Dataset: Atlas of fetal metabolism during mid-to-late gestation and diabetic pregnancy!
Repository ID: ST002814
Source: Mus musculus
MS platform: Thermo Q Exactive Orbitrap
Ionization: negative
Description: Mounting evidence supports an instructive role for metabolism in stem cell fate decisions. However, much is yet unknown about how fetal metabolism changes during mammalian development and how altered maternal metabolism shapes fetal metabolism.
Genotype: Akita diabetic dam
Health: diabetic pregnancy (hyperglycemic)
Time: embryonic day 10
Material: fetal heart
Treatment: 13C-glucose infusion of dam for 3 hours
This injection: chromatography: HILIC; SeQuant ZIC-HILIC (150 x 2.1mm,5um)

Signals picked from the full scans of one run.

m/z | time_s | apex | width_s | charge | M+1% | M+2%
652.7293 | 1133 | 6.0e4 | 23 | - | - | -
282.8870 | 1136 | 4.8e5 | 33 | - | - | -
320.8426 | 1136 | 4.5e5 | 26 | - | - | -
306.8666 | 1136 | 3.0e5 | 23 | - | - | -
404.8248 | 1136 | 3.0e5 | 26 | - | - | -
464.7621 | 1136 | 2.6e5 | 23 | - | - | -
200.9023 | 1136 | 2.5e5 | 36 | - | - | -
344.8223 | 1136 | 2.5e5 | 26 | - | - | -
100.9807 | 1136 | 1.7e5 | 16 | - | - | -
358.7986 | 1136 | 1.5e5 | 23 | - | - | -
398.7906 | 1136 | 1.4e5 | 23 | - | - | -
366.8675 | 1136 | 1.4e5 | 26 | - | - | -
138.9590 | 1136 | 1.3e5 | 13 | - | - | -
141.9722 | 1136 | 1.3e5 | 29 | - | - | -
138.9231 | 1136 | 1.2e5 | 29 | - | - | -
504.7546 | 1136 | 1.2e5 | 20 | - | - | -
298.8608 | 1136 | 9.3e4 | 26 | - | - | -
466.7602 | 1136 | 8.8e4 | 20 | - | - | -
97.9824 | 1136 | 8.5e4 | 33 | - | - | -
194.9067 | 1136 | 7.8e4 | 26 | - | - | -
360.8351 | 1136 | 7.4e4 | 16 | - | - | -
216.9302 | 1136 | 6.9e4 | 33 | - | - | -
428.8046 | 1136 | 5.9e4 | 16 | - | - | -
216.9148 | 1140 | 2.4e5 | 40 | - | - | -
125.0029 | 1140 | 1.7e5 | 33 | - | - | -
260.9049 | 1140 | 1.7e5 | 36 | - | - | -
156.9122 | 1140 | 1.4e5 | 36 | - | - | -
172.9247 | 1140 | 8.9e4 | 36 | - | - | -
204.8723 | 1140 | 6.5e4 | 19 | - | - | -
262.9030 | 1140 | 4.2e4 | 16 | - | - | -
72.9752 | 1140 | 4.2e4 | 30 | - | - | -
238.8586 | 1143 | 1.3e5 | 29 | - | - | -
116.9540 | 1143 | 8.6e4 | 33 | - | - | -
140.9643 | 1143 | 5.1e4 | 27 | - | - | -
134.9688 | 1146 | 3.8e4 | 41 | - | - | -
72.9613 | 1146 | 3.5e4 | 16 | - | - | -
182.9551 | 1150 | 7.0e4 | 109 | - | - | -
206.0457 | 1150 | 5.2e4 | 30 | - | - | -
250.0360 | 1150 | 4.9e4 | 27 | - | - | -
118.9502 | 1150 | 3.8e4 | 23 | - | - | -
